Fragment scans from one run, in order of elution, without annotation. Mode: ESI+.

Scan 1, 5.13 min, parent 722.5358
722.5266 ... 100; 184.0728 ... 33; 468.3603 ... 7; 621.3076 ... 5; 359.2592 ... 5; 220.1791 ... 4; 185.0776 ... 4; 704.5704 ... 3; 478.3234 ... 2; 449.3459 ... 2

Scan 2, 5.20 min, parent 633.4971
492.4776 ... 100; 633.4911 ... 76; 474.4659 ... 40; 615.4833 ... 21; 236.2358 ... 15; 299.1404 ... 14; 492.5155 ... 5; 280.2670 ... 4; 536.3267 ... 1

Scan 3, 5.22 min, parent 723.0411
184.0741 ... 100; 723.0338 ... 96; 664.4641 ... 65; 540.4743 ... 46; 262.2550 ... 13; 125.0016 ... 12; 518.4948 ... 9; 684.4236 ... 5; 500.5125 ... 4; 500.4759 ... 3

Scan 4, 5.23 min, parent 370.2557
370.2601 ... 100; 162.9466 ... 25; 222.0250 ... 13; 262.2589 ... 10; 361.2548 ... 7; 136.9317 ... 5; 104.1073 ... 4; 86.0955 ... 3; 81.0730 ... 3; 95.0821 ... 2

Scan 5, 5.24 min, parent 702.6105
184.0741 ... 100; 185.0764 ... 30; 684.5510 ... 6; 700.3356 ... 5; 125.0006 ... 5; 86.0984 ... 2

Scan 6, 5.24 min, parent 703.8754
184.0739 ... 100; 185.0769 ... 33; 186.0783 ... 14; 685.5541 ... 4; 125.0005 ... 3; 701.3387 ... 3; 86.0984 ... 1

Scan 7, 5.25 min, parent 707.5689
707.5671 ... 100; 648.4951 ... 19; 524.5030 ... 16; 500.4816 ... 2; 184.0742 ... 2; 494.4859 ... 1; 518.4893 ... 1; 86.0988 ... 1; 524.5448 ... 1; 186.0780 ... 1

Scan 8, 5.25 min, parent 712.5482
712.5414 ... 100; 664.4647 ... 15; 500.4925 ... 15; 184.0745 ... 14; 701.5759 ... 13; 701.5479 ... 11; 683.0095 ... 11; 518.4925 ... 9; 653.4784 ... 8; 540.4839 ... 2

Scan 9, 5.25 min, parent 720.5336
720.5342 ... 100; 500.4875 ... 12; 518.4921 ... 11; 690.9949 ... 9; 650.4025 ... 2; 680.4182 ... 2; 518.5291 ... 2; 184.0741 ... 2; 461.7824 ... 2; 280.2589 ... 1

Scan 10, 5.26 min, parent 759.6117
701.5590 ... 100; 184.0737 ... 33; 699.3118 ... 2; 125.0004 ... 1

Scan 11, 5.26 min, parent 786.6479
786.6486 ... 100; 184.0732 ... 15; 86.0985 ... 8; 198.0879 ... 5; 715.5640 ... 2; 715.5932 ... 2; 768.5446 ... 2; 768.6003 ... 1; 185.0807 ... 1; 728.5172 ... 1

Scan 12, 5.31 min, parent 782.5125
782.5125 ... 100; 184.0733 ... 34; 724.5451 ... 23; 564.3408 ... 9; 665.4699 ... 8; 219.1750 ... 8; 260.1653 ... 7; 346.1739 ... 7; 599.4886 ... 5; 541.4826 ... 5

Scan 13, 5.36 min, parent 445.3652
289.2893 ... 100; 193.0889 ... 82; 203.1395 ... 63; 417.3911 ... 60; 83.0860 ... 54; 139.0825 ... 52; 195.0343 ... 41; 69.0727 ... 37; 125.1282 ... 33; 139.0687 ... 17

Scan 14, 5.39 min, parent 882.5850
882.5909 ... 100; 823.5762 ... 15; 800.5240 ... 8; 699.5892 ... 8; 823.6230 ... 5; 822.5212 ... 4; 800.5038 ... 3; 184.0731 ... 3; 824.5969 ... 3; 711.5387 ... 2

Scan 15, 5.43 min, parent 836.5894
778.5402 ... 100; 836.5903 ... 46; 184.0737 ... 20; 777.4497 ... 5; 818.5944 ... 4; 776.4998 ... 4; 582.2860 ... 2; 512.4991 ... 2; 712.5370 ... 2; 782.4427 ... 1

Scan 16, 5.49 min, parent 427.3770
427.3734 ... 100; 185.1175 ... 76; 217.0197 ... 26; 232.9836 ... 24; 297.2451 ... 23; 139.1127 ... 20; 315.2522 ... 16; 165.0923 ... 12; 121.1038 ... 8; 344.2036 ... 6

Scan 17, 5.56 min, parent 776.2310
776.2318 ... 100; 371.1003 ... 39; 355.0705 ... 35; 429.0890 ... 22; 741.1899 ... 20; 445.1221 ... 20; 503.1040 ... 14; 341.0172 ... 13; 281.0510 ... 12; 519.1386 ... 11

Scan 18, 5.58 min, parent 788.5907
730.5366 ... 100; 788.5923 ... 61; 184.0745 ... 23; 594.4790 ... 6; 728.2323 ... 3; 729.5057 ... 2

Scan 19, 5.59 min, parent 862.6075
804.5531 ... 100; 862.6116 ... 28; 184.0736 ... 13; 844.6191 ... 7; 520.5067 ... 6; 264.2722 ... 3; 802.5417 ... 3; 538.5222 ... 2; 502.4955 ... 2; 809.5599 ... 1

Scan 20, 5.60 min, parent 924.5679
730.5405 ... 100; 924.5652 ... 26; 184.0737 ... 10

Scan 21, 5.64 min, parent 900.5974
900.6044 ... 100; 184.0741 ... 18; 854.5524 ... 17; 802.5344 ... 6; 840.4930 ... 4; 882.4958 ... 4; 822.4922 ... 2; 806.4980 ... 2; 682.2766 ... 2; 706.5883 ... 1

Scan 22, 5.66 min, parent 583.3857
219.1734 ... 100; 583.3895 ... 68; 195.0344 ... 14; 371.0541 ... 12; 203.1417 ... 7; 237.0752 ... 6; 389.0614 ... 5; 116.9676 ... 3; 219.1958 ... 1; 195.0546 ... 1

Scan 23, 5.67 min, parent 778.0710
719.4575 ... 100; 595.4711 ... 82; 184.0729 ... 56; 756.5414 ... 31

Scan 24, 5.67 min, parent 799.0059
219.1765 ... 100; 411.0584 ... 55; 609.5076 ... 33; 184.0681 ... 32; 184.0796 ... 28

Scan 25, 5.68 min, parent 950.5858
756.5544 ... 100; 950.5820 ... 29; 184.0733 ... 12

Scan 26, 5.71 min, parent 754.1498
184.0722 ... 100; 524.3104 ... 27; 726.5773 ... 24; 726.6021 ... 24; 626.9249 ... 18; 527.3287 ... 12; 726.5564 ... 10; 704.5883 ... 10; 526.3395 ... 8; 124.9981 ... 2

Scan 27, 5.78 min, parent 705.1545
184.0734 ... 100; 185.0762 ... 19; 125.0005 ... 6; 686.5681 ... 4; 86.0982 ... 2; 703.5718 ... 2; 702.3450 ... 1

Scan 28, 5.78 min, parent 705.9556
184.0737 ... 100; 185.0767 ... 33; 186.0782 ... 13; 124.9997 ... 5; 687.5707 ... 3; 86.0983 ... 3; 703.3418 ... 2

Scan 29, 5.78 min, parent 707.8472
184.0733 ... 100; 186.0772 ... 66; 185.0768 ... 53; 187.0802 ... 17; 188.0820 ... 5; 689.5713 ... 5; 124.9994 ... 4; 705.3625 ... 4; 705.3412 ... 3; 705.4086 ... 3

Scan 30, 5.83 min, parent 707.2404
184.0732 ... 100; 185.0753 ... 21; 186.0788 ... 17; 704.5948 ... 8; 704.3550 ... 6; 704.3063 ... 4; 187.0830 ... 4; 125.0032 ... 3; 86.0959 ... 3; 688.5777 ... 2

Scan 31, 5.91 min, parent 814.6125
756.5552 ... 100; 184.0735 ... 25; 627.5404 ... 6; 755.4614 ... 4; 631.4824 ... 2; 673.5215 ... 2; 755.4936 ... 1; 520.5140 ... 1

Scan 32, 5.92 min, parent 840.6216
782.5695 ... 100; 184.0731 ... 19; 657.4865 ... 3; 781.4798 ... 2; 653.5455 ... 2

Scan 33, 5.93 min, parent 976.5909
782.5694 ... 100; 976.5991 ... 23; 184.0730 ... 10

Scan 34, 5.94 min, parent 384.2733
384.2730 ... 100; 162.9463 ... 37; 375.2688 ... 27; 262.2521 ... 14; 222.0232 ... 11; 118.9218 ... 6; 184.0727 ... 4; 264.2725 ... 2; 292.3004 ... 2; 136.9301 ... 2

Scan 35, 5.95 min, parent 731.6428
184.0737 ... 100; 185.0763 ... 36; 186.0776 ... 15; 713.5870 ... 6; 124.9996 ... 4; 729.2816 ... 4; 86.0979 ... 2

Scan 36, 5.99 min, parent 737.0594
737.0682 ... 100; 184.0718 ... 36; 707.5312 ... 19; 125.0014 ... 2

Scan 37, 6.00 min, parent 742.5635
742.5693 ... 100; 184.0739 ... 33; 601.5176 ... 25; 601.4881 ... 14; 599.5004 ... 7; 185.0805 ... 4

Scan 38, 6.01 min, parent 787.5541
787.5571 ... 100; 184.0727 ... 38; 729.5946 ... 33; 623.5005 ... 25; 478.3325 ... 12; 550.3405 ... 9

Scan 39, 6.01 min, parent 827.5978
827.5923 ... 100; 184.0721 ... 32; 699.4330 ... 17; 769.4858 ... 10; 472.2588 ... 7; 809.6154 ... 7; 645.4852 ... 6; 550.3438 ... 6; 389.3064 ... 3; 185.0767 ... 2

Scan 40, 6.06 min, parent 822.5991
822.5923 ... 100; 806.5671 ... 52; 184.0729 ... 41; 124.9999 ... 9; 496.3340 ... 5; 623.4982 ... 5; 550.3347 ... 5; 184.8556 ... 4; 764.5523 ... 4; 478.3253 ... 4

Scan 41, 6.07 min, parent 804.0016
184.0727 ... 100; 783.5686 ... 25; 603.5262 ... 9; 185.0728 ... 5

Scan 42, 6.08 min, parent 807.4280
184.0740 ... 100; 185.0762 ... 19; 805.0123 ... 8; 125.0003 ... 5; 86.0987 ... 2; 496.3405 ... 1; 804.0107 ... 1

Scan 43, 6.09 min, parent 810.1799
184.0732 ... 100; 185.0769 ... 29; 186.0778 ... 23; 125.0006 ... 7; 187.0793 ... 4; 808.5767 ... 3; 86.0984 ... 3; 807.0192 ... 3; 807.5744 ... 3

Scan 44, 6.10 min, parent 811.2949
184.0730 ... 100; 185.0767 ... 34; 186.0760 ... 28; 781.0573 ... 6; 187.0794 ... 6; 478.3371 ... 5; 125.0027 ... 4; 526.3368 ... 3; 807.5977 ... 2; 186.0990 ... 2

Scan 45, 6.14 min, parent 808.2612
184.0738 ... 100; 782.5660 ... 38; 185.0762 ... 14; 125.0008 ... 13; 496.3390 ... 7; 184.8580 ... 5; 166.0639 ... 4; 478.3298 ... 3; 86.0985 ... 2; 806.0168 ... 2

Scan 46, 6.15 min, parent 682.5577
682.5595 ... 100; 264.2704 ... 38; 520.5106 ... 14; 252.2728 ... 6; 282.2805 ... 6; 256.2692 ... 2; 502.4962 ... 1; 502.5145 ... 1

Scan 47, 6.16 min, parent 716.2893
575.5015 ... 100; 184.0720 ... 13

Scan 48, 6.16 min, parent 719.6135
184.0742 ... 100; 185.0772 ... 31; 186.0784 ... 13; 124.9996 ... 5; 701.5920 ... 3; 701.5670 ... 2

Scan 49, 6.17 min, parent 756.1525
184.0750 ... 100; 183.4908 ... 3

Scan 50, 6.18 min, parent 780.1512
759.5806 ... 100; 758.5664 ... 81; 184.0762 ... 80; 760.5797 ... 47; 759.5538 ... 23; 185.0763 ... 15; 760.6338 ... 5; 125.0036 ... 2

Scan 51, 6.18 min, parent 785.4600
184.0737 ... 100; 185.0768 ... 35; 186.0785 ... 24; 125.0005 ... 4; 783.0759 ... 3; 187.0801 ... 3

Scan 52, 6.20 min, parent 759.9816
184.0735 ... 100; 185.0757 ... 27; 125.0002 ... 8; 757.1656 ... 5; 86.0983 ... 4; 497.3413 ... 1; 166.0619 ... 1

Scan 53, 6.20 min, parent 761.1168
184.0730 ... 100; 185.0755 ... 29; 186.0769 ... 12; 124.9997 ... 6; 759.5714 ... 5; 86.0988 ... 3; 758.1757 ... 2

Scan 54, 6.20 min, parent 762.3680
184.0728 ... 100; 185.0759 ... 40; 186.0775 ... 30; 760.5609 ... 5; 759.5712 ... 4; 124.9992 ... 4; 188.0867 ... 3; 187.0794 ... 3; 127.0058 ... 3; 86.1062 ... 2

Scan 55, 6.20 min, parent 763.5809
763.5841 ... 100; 184.0733 ... 14; 186.0770 ... 10; 185.0755 ... 8; 187.0813 ... 4; 623.4982 ... 2; 761.2146 ... 1; 499.3484 ... 1; 188.0812 ... 1

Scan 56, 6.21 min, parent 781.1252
721.4749 ... 100; 597.4868 ... 99; 184.0744 ... 92; 575.5063 ... 40; 146.9784 ... 35; 760.5706 ... 25; 465.2537 ... 6; 86.0958 ... 6

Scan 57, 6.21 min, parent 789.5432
789.5435 ... 100; 502.3222 ... 18; 184.0756 ... 13; 661.4269 ... 11; 772.5659 ... 11; 478.3242 ... 9; 575.4979 ... 6; 648.5003 ... 5; 502.2526 ... 4; 526.3280 ... 4

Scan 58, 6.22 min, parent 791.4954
184.0729 ... 100; 782.5652 ... 48; 185.0782 ... 5; 104.1072 ... 2

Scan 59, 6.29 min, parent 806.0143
184.0727 ... 100; 784.5793 ... 54; 786.5895 ... 36; 785.6010 ... 35; 785.5786 ... 21; 623.5067 ... 20; 622.4891 ... 11; 746.4679 ... 9; 185.0787 ... 5; 146.9884 ... 1

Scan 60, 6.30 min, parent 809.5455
184.0736 ... 100; 185.0759 ... 27; 807.0160 ... 11; 124.9996 ... 5; 86.0984 ... 2

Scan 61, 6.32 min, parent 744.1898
184.0717 ... 100; 602.5077 ... 23; 124.9982 ... 7

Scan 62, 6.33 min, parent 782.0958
184.0732 ... 100; 780.0952 ... 14; 185.0791 ... 7; 598.4869 ... 6; 496.3204 ... 3

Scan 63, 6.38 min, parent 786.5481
184.0739 ... 100; 185.0766 ... 36; 186.0774 ... 14; 784.0886 ... 8; 125.0003 ... 4; 86.0978 ... 2

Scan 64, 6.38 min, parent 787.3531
184.0732 ... 100; 185.0771 ... 33; 186.0771 ... 16; 124.9996 ... 7; 784.5734 ... 5; 772.5830 ... 4; 785.5946 ... 2; 784.0736 ... 2; 86.0962 ... 2

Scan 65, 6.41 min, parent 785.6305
184.0740 ... 100; 185.0762 ... 39; 783.1014 ... 15; 125.0007 ... 9; 86.0987 ... 3; 184.8551 ... 2; 497.3425 ... 2; 496.3408 ... 2; 602.5229 ... 1; 166.0630 ... 1

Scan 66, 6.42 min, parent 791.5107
184.0731 ... 100; 650.5215 ... 52; 785.5828 ... 29; 185.0768 ... 22; 125.0007 ... 8; 649.5207 ... 5; 789.0834 ... 3; 789.0489 ... 3; 551.3255 ... 2; 789.0258 ... 2

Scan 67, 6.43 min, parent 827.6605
827.6630 ... 100; 184.0738 ... 41; 809.6557 ... 2; 506.3569 ... 2; 125.0040 ... 1; 571.4259 ... 1; 104.1089 ... 1; 769.5829 ... 1; 185.0758 ... 1; 809.6109 ... 1

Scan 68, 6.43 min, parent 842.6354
784.5832 ... 100; 842.6282 ... 18; 184.0732 ... 16; 659.5043 ... 1

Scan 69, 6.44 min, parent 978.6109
784.5854 ... 100; 978.6097 ... 16; 184.0733 ... 12

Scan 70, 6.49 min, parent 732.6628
184.0743 ... 100; 185.0770 ... 29; 714.5989 ... 7; 730.2867 ... 5; 125.0004 ... 5; 86.0985 ... 2

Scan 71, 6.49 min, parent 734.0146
184.0737 ... 100; 185.0769 ... 31; 186.0784 ... 12; 125.0004 ... 5; 715.6075 ... 4; 86.0973 ... 2

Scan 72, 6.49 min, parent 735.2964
184.0736 ... 100; 185.0771 ... 13; 124.9999 ... 6; 733.2475 ... 3; 732.2249 ... 2; 86.0969 ... 2; 166.0616 ... 2; 478.3239 ... 1

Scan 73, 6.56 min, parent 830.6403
772.5854 ... 100; 184.0732 ... 55; 647.4973 ... 30; 771.4905 ... 24; 830.6307 ... 14; 771.5071 ... 5; 771.5814 ... 5; 818.5967 ... 4; 689.5109 ... 4; 625.5152 ... 3

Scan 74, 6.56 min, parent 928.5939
734.5662 ... 100; 928.5995 ... 21; 184.0735 ... 13

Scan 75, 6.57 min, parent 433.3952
433.3926 ... 100; 166.0948 ... 44; 165.0927 ... 28; 167.0989 ... 23; 111.1261 ... 3; 97.1003 ... 3; 126.1393 ... 2; 71.0916 ... 1; 57.0743 ... 1

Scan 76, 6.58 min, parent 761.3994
184.0746 ... 100; 185.0770 ... 18; 759.1689 ... 6; 125.0009 ... 5; 86.0992 ... 2; 496.3404 ... 1

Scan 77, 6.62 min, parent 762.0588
184.0741 ... 100; 185.0767 ... 26; 125.0005 ... 7; 759.1707 ... 5; 86.0986 ... 3

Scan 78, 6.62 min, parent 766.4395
625.5175 ... 100; 184.0735 ... 80; 581.5389 ... 9; 185.0768 ... 9; 125.0009 ... 6; 580.5502 ... 4; 341.3047 ... 4; 761.5925 ... 3; 526.3298 ... 2; 583.5165 ... 2

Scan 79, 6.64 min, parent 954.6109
760.5839 ... 100; 954.6113 ... 17; 184.0734 ... 13

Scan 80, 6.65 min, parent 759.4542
184.0730 ... 100; 185.0764 ... 17; 186.0771 ... 6; 124.9996 ... 4; 757.2236 ... 2; 757.1709 ... 2; 496.3387 ... 2; 183.9688 ... 2; 759.4571 ... 1; 186.0916 ... 1

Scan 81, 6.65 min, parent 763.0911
184.0733 ... 100; 185.0763 ... 30; 186.0774 ... 13; 125.0003 ... 4; 761.5853 ... 3; 760.1562 ... 2; 86.0979 ... 2

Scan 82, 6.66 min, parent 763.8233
184.0736 ... 100; 185.0766 ... 44; 186.0780 ... 34; 761.1724 ... 7; 187.0808 ... 4; 125.0000 ... 3

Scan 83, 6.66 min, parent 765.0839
184.0732 ... 100; 579.5323 ... 77; 185.0758 ... 49; 186.0770 ... 46; 187.0798 ... 9; 187.0920 ... 4; 125.0032 ... 3; 762.2039 ... 3

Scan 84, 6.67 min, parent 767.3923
184.0724 ... 100; 626.5204 ... 93; 625.5264 ... 17; 339.2846 ... 5; 581.5327 ... 5; 185.0734 ... 4; 86.1042 ... 4; 125.0012 ... 3; 478.3327 ... 2

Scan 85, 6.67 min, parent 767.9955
184.0737 ... 100; 626.5269 ... 25; 185.0745 ... 9; 708.5257 ... 7; 526.3224 ... 5; 766.1228 ... 4; 125.0013 ... 3; 166.0579 ... 3; 582.5435 ... 2; 578.5261 ... 2

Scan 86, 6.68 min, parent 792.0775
184.0726 ... 100; 385.2789 ... 22; 606.5571 ... 18; 629.5895 ... 9; 185.0801 ... 5

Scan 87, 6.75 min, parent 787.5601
184.0738 ... 100; 185.0762 ... 26; 785.1022 ... 10; 125.0006 ... 5; 86.0985 ... 2

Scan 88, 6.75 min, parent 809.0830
184.0731 ... 100; 787.5978 ... 32; 185.0763 ... 20; 625.5147 ... 11; 749.5074 ... 9; 124.9994 ... 9; 603.5298 ... 6; 185.0942 ... 4; 86.0977 ... 4; 806.0076 ... 3

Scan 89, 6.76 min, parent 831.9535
184.0729 ... 100; 772.5597 ... 92; 810.5927 ... 56; 648.5717 ... 43; 648.6328 ... 39; 811.6179 ... 19; 526.3246 ... 15; 186.0785 ... 12; 506.3642 ... 10; 187.0777 ... 6

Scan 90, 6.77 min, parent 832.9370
649.5144 ... 100; 773.5076 ... 93; 627.5352 ... 7; 184.0724 ... 6; 146.9811 ... 6; 829.9455 ... 5; 627.5538 ... 3; 341.3007 ... 3

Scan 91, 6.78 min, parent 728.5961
710.5943 ... 100; 587.5295 ... 50; 264.2694 ... 38; 548.5389 ... 24; 339.2785 ... 21; 337.2777 ... 20; 728.5970 ... 20; 338.2773 ... 18; 391.2873 ... 13; 548.5778 ... 11

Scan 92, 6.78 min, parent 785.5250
184.0727 ... 100; 185.0767 ... 16; 186.0766 ... 5; 125.0025 ... 5; 783.1085 ... 3; 767.6266 ... 2; 783.6333 ... 2; 783.2069 ... 2

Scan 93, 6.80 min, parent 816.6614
184.0740 ... 100; 185.0762 ... 42; 186.0789 ... 41; 813.5976 ... 24; 757.5220 ... 19; 633.5428 ... 17; 125.0001 ... 10; 464.3326 ... 6; 187.0759 ... 5; 187.0913 ... 5

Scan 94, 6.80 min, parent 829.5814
829.5777 ... 100; 184.0719 ... 26; 526.3236 ... 18; 506.3607 ... 16; 687.4276 ... 10; 811.6599 ... 8; 677.4502 ... 6; 789.4943 ... 3; 627.5504 ... 3; 125.0014 ... 1

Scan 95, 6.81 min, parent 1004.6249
810.5997 ... 100; 1004.6305 ... 15; 184.0732 ... 12

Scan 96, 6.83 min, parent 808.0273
184.0723 ... 100; 786.6068 ... 36; 787.6103 ... 26; 788.6063 ... 13; 185.0777 ... 8; 749.5178 ... 6; 478.3380 ... 5; 125.0009 ... 3; 652.5369 ... 3; 786.5834 ... 2

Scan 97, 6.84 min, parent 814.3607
184.0733 ... 100; 185.0756 ... 20; 186.0778 ... 13; 124.9999 ... 8; 502.3239 ... 5; 86.0988 ... 4; 812.6053 ... 3; 502.3395 ... 2; 526.3361 ... 2; 506.3548 ... 2

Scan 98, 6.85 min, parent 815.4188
184.0731 ... 100; 185.0762 ... 50; 186.0762 ... 18; 674.5157 ... 17; 759.5807 ... 15; 630.5625 ... 10; 187.0775 ... 7; 186.0881 ... 5; 127.0018 ... 3; 125.0019 ... 3

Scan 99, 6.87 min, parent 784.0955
184.0732 ... 100; 185.0762 ... 6; 125.0013 ... 4; 86.1011 ... 2; 527.3689 ... 2; 765.6318 ... 2

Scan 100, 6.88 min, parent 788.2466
184.0735 ... 100; 185.0763 ... 19; 125.0006 ... 5; 785.1089 ... 4; 86.0989 ... 3; 786.5952 ... 2; 186.0778 ... 2

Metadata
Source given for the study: Homo sapiens/Rattus norvegicus
Method: QTOF positive mode
Study: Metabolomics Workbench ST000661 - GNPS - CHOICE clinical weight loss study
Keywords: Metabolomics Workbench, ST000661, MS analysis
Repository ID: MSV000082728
